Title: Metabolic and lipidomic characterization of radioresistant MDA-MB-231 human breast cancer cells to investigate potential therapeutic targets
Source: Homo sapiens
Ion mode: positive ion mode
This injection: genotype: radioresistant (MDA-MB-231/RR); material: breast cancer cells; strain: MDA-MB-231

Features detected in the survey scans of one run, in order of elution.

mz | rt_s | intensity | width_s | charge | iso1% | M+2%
785.2 | 81 | 2.9e4 | 1 | - | - | -
985.1 | 81 | 2.7e4 | 5 | - | - | -
832.1 | 81 | 2.6e4 | 2 | - | - | -
686.1 | 81 | 2.5e4 | 6 | - | - | -
626.2 | 81 | 2.3e4 | 9 | - | - | -
617.0 | 81 | 2.0e4 | 2 | - | - | -
757.7 | 81 | 1.9e4 | 4 | - | - | -
480.7 | 81 | 1.8e4 | 3 | - | - | -
837.1 | 81 | 1.8e4 | 2 | - | - | -
746.5 | 82 | 3.8e4 | 5 | - | - | -
834.6 | 82 | 2.7e4 | 6 | - | - | -
772.6 | 82 | 2.5e4 | 4 | - | - | -
835.2 | 82 | 2.1e4 | 7 | - | - | -
641.7 | 82 | 2.1e4 | 10 | - | - | -
1169.5 | 82 | 2.0e4 | 4 | 1 | 85 | -
785.6 | 82 | 3.6e4 | 4 | - | - | -
810.5 | 82 | 2.7e4 | 7 | - | - | -
735.1 | 82 | 2.3e4 | 4 | - | - | -
622.9 | 82 | 2.1e4 | 15 | - | - | -
564.5 | 82 | 2.0e4 | 4 | - | - | -
1072.2 | 82 | 1.8e4 | 5 | - | - | -
735.5 | 82 | 2.5e4 | 8 | - | - | -
774.7 | 82 | 2.4e4 | 3 | - | - | -
1039.1 | 82 | 2.2e4 | 2 | - | - | -
795.5 | 82 | 2.1e4 | 2 | - | - | -
615.1 | 82 | 2.0e4 | 2 | - | - | -
1036.7 | 82 | 2.8e4 | 2 | - | - | -
721.4 | 82 | 2.5e4 | 6 | - | - | -
578.1 | 82 | 2.4e4 | 1 | - | - | -
807.3 | 82 | 2.0e4 | 2 | - | - | -
705.5 | 82 | 1.8e4 | 4 | - | - | -
616.2 | 82 | 1.8e4 | 5 | - | - | -
775.1 | 82 | 3.2e4 | 1 | - | - | -
576.6 | 82 | 2.7e4 | 5 | - | - | -
718.4 | 82 | 2.5e4 | 4 | - | - | -
577.3 | 82 | 2.4e4 | 8 | - | - | -
835.6 | 82 | 2.3e4 | 5 | - | - | -
782.5 | 82 | 3.3e4 | 9 | - | - | -
563.4 | 82 | 2.9e4 | 2 | - | - | -
625.1 | 82 | 2.1e4 | 3 | - | - | -
747.7 | 82 | 2.1e4 | 5 | - | - | -
752.4 | 82 | 2.1e4 | 5 | - | - | -
703.5 | 82 | 2.8e4 | 5 | - | - | -
823.8 | 82 | 2.5e4 | 1 | - | - | -
1008.0 | 82 | 1.9e4 | 2 | - | - | -
608.8 | 82 | 3.6e4 | 10 | - | - | -
576.5 | 82 | 3.2e4 | 8 | - | - | -
794.4 | 82 | 2.0e4 | 10 | - | - | -
823.0 | 83 | 2.4e4 | 2 | - | - | -
791.3 | 83 | 2.0e4 | 6 | - | - | -
687.5 | 83 | 1.9e4 | 5 | - | - | -
734.6 | 83 | 3.3e4 | 6 | - | - | -
809.7 | 83 | 2.6e4 | 3 | - | - | -
564.2 | 83 | 2.6e4 | 10 | - | - | -
774.0 | 83 | 2.0e4 | 4 | - | - | -
794.7 | 83 | 1.9e4 | 2 | - | - | -
773.1 | 83 | 1.9e4 | 2 | - | - | -
1070.7 | 83 | 2.5e4 | 2 | - | - | -
591.4 | 83 | 2.0e4 | 1 | - | - | -
671.3 | 83 | 2.1e4 | 6 | - | - | -
706.7 | 83 | 1.9e4 | 2 | - | - | -
824.5 | 83 | 1.8e4 | 5 | - | - | -
1069.4 | 83 | 1.8e4 | 4 | - | - | -
816.6 | 83 | 3.2e4 | 11 | - | - | -
808.6 | 83 | 2.9e4 | 16 | - | - | -
1014.6 | 83 | 2.8e4 | 3 | - | - | -
818.0 | 83 | 2.7e4 | 1 | - | - | -
524.2 | 83 | 2.0e4 | 1 | - | - | -
781.6 | 83 | 1.8e4 | 2 | - | - | -
798.8 | 83 | 3.3e4 | 3 | - | - | -
592.9 | 83 | 2.9e4 | 5 | - | - | -
706.5 | 83 | 2.6e4 | 10 | - | - | -
780.6 | 83 | 1.9e4 | 7 | - | - | -
821.8 | 83 | 1.9e4 | 1 | - | - | -
614.9 | 83 | 1.8e4 | 8 | - | - | -
792.4 | 83 | 2.6e4 | 7 | - | - | -
744.4 | 83 | 2.6e4 | 4 | 1 | 50 | -
623.0 | 83 | 2.3e4 | 9 | - | - | -
606.9 | 83 | 2.0e4 | 9 | - | - | -
829.4 | 83 | 1.9e4 | 2 | - | - | -
610.2 | 83 | 3.6e4 | 9 | - | - | -
704.5 | 83 | 2.7e4 | 8 | - | - | -
562.7 | 83 | 2.5e4 | 2 | - | - | -
747.2 | 83 | 2.0e4 | 2 | - | - | -
1168.5 | 83 | 1.8e4 | 3 | - | - | -
789.5 | 84 | 3.5e4 | 3 | - | - | -
896.7 | 84 | 3.1e4 | 9 | 1 | 52 | -
703.6 | 84 | 2.7e4 | 6 | - | - | -
1042.9 | 84 | 2.2e4 | 2 | - | - | -
600.7 | 84 | 2.0e4 | 2 | - | - | -
703.8 | 84 | 2.0e4 | 1 | - | - | -
533.0 | 84 | 2.0e4 | 2 | - | - | -
813.4 | 84 | 1.8e4 | 2 | - | - | -
532.2 | 84 | 3.6e4 | 9 | 1 | 48 | -
508.7 | 84 | 2.7e4 | 4 | 1 | 39 | -
595.9 | 84 | 2.6e4 | 8 | - | - | -
822.8 | 84 | 2.5e4 | 8 | - | - | -
985.6 | 84 | 2.3e4 | 2 | 1 | 80 | -
748.3 | 84 | 2.2e4 | 6 | 1 | 63 | -
684.1 | 84 | 2.2e4 | 4 | - | - | -
834.0 | 84 | 2.1e4 | 3 | - | - | -
1039.2 | 84 | 1.9e4 | 3 | - | - | -
777.5 | 84 | 1.8e4 | 2 | - | - | -
1059.2 | 84 | 1.8e4 | 2 | - | - | -
531.8 | 84 | 2.3e4 | 4 | - | - | -
641.1 | 84 | 2.1e4 | 3 | - | - | -
773.7 | 84 | 2.0e4 | 1 | - | - | -
1033.2 | 84 | 1.8e4 | 3 | - | - | -
784.6 | 84 | 3.8e4 | 8 | - | - | -
578.1 | 84 | 2.6e4 | 2 | - | - | -
1015.3 | 84 | 2.1e4 | 5 | - | - | -
806.4 | 84 | 2.0e4 | 11 | - | - | -
776.6 | 84 | 1.9e4 | 5 | - | - | -
690.6 | 84 | 1.9e4 | 1 | - | - | -
719.3 | 84 | 2.1e4 | 6 | - | - | -
607.4 | 84 | 2.1e4 | 8 | - | - | -
776.4 | 84 | 2.0e4 | 11 | - | - | -
616.9 | 84 | 2.0e4 | 1 | - | - | -
733.5 | 84 | 3.6e4 | 5 | - | - | -
746.5 | 84 | 3.5e4 | 5 | 1 | 56 | -
810.4 | 84 | 2.9e4 | 5 | - | - | -
480.6 | 84 | 2.6e4 | 3 | - | - | -
783.9 | 84 | 2.4e4 | 2 | - | - | -
809.2 | 84 | 2.3e4 | 1 | - | - | -
752.4 | 84 | 2.0e4 | 2 | - | - | -
671.0 | 84 | 1.9e4 | 2 | - | - | -
778.3 | 84 | 1.9e4 | 5 | - | - | -
585.4 | 84 | 2.9e4 | 1 | - | - | -
593.8 | 84 | 2.8e4 | 11 | - | - | -
734.8 | 84 | 2.5e4 | 1 | - | - | -
1038.6 | 84 | 2.1e4 | 10 | - | - | -
812.6 | 84 | 2.1e4 | 5 | - | - | -
824.8 | 84 | 2.0e4 | 2 | - | - | -
897.0 | 84 | 2.8e4 | 2 | - | - | -
563.6 | 84 | 2.8e4 | 1 | - | - | -
584.7 | 84 | 2.1e4 | 1 | - | - | -
769.4 | 84 | 2.1e4 | 10 | - | - | -
615.0 | 84 | 1.9e4 | 3 | - | - | -
579.1 | 85 | 3.2e4 | 2 | - | - | -
626.9 | 85 | 2.9e4 | 6 | - | - | -
595.7 | 85 | 2.5e4 | 10 | - | - | -
508.6 | 85 | 2.7e4 | 6 | - | - | -
835.2 | 85 | 2.5e4 | 13 | - | - | -
532.6 | 85 | 2.3e4 | 1 | - | - | -
642.2 | 85 | 2.1e4 | 2 | - | - | -
579.7 | 85 | 2.1e4 | 7 | - | - | -
1035.0 | 85 | 2.0e4 | 1 | - | - | -
791.3 | 85 | 2.0e4 | 6 | - | - | -
1044.3 | 85 | 1.9e4 | 4 | 1 | 52 | -
585.1 | 85 | 3.4e4 | 7 | - | - | -
808.6 | 85 | 3.0e4 | 8 | - | - | -
876.5 | 85 | 1.9e4 | 3 | - | - | -
823.1 | 85 | 2.2e4 | 1 | - | - | -
754.5 | 85 | 2.1e4 | 3 | - | - | -
766.4 | 85 | 2.1e4 | 5 | - | - | -
610.3 | 85 | 3.3e4 | 14 | - | - | -
532.3 | 85 | 3.2e4 | 1 | - | - | -
896.1 | 85 | 3.2e4 | 14 | - | - | -
833.5 | 85 | 2.6e4 | 2 | - | - | -
564.1 | 85 | 2.5e4 | 6 | - | - | -
795.8 | 85 | 2.4e4 | 3 | - | - | -
688.0 | 85 | 1.8e4 | 12 | - | - | -
607.8 | 85 | 1.8e4 | 6 | - | - | -
608.7 | 85 | 3.2e4 | 9 | - | - | -
1034.9 | 85 | 2.5e4 | 6 | - | - | -
828.5 | 85 | 2.3e4 | 4 | - | - | -
797.2 | 85 | 2.3e4 | 14 | 1 | 77 | -
768.6 | 85 | 3.2e4 | 2 | - | - | -
1037.4 | 85 | 2.3e4 | 1 | - | - | -
611.6 | 85 | 2.2e4 | 4 | - | - | -
1042.5 | 85 | 1.9e4 | 2 | - | - | -
702.4 | 85 | 1.9e4 | 1 | - | - | -
878.4 | 85 | 1.8e4 | 1 | - | - | -
785.6 | 85 | 3.2e4 | 4 | - | - | -
789.8 | 85 | 3.0e4 | 8 | - | - | -
1036.1 | 85 | 3.0e4 | 4 | - | - | -
985.4 | 85 | 2.9e4 | 1 | - | - | -
815.4 | 85 | 2.4e4 | 4 | - | - | -
790.4 | 85 | 2.4e4 | 6 | 1 | 77 | -
1042.9 | 85 | 1.9e4 | 3 | - | - | -
944.8 | 85 | 1.9e4 | 2 | - | - | -
718.4 | 86 | 2.6e4 | 8 | - | - | -
1033.8 | 86 | 2.0e4 | 1 | - | - | -
1014.3 | 86 | 3.0e4 | 3 | - | - | -
594.2 | 86 | 2.8e4 | 9 | - | - | -
805.5 | 86 | 2.7e4 | 2 | - | - | -
730.4 | 86 | 2.3e4 | 4 | - | - | -
685.9 | 86 | 2.3e4 | 11 | - | - | -
1008.1 | 86 | 1.9e4 | 2 | - | - | -
897.5 | 86 | 1.8e4 | 2 | - | - | -
565.2 | 86 | 1.8e4 | 9 | - | - | -
744.5 | 86 | 2.5e4 | 3 | 1 | 63 | -
783.4 | 86 | 2.3e4 | 2 | - | - | -
903.5 | 86 | 2.1e4 | 1 | - | - | -
592.1 | 86 | 2.0e4 | 6 | - | - | -
533.3 | 86 | 2.0e4 | 2 | - | - | -
731.5 | 86 | 2.0e4 | 3 | - | - | -
537.3 | 86 | 1.8e4 | 4 | - | - | -
810.5 | 86 | 2.9e4 | 12 | - | - | -
777.2 | 86 | 2.4e4 | 1 | - | - | -
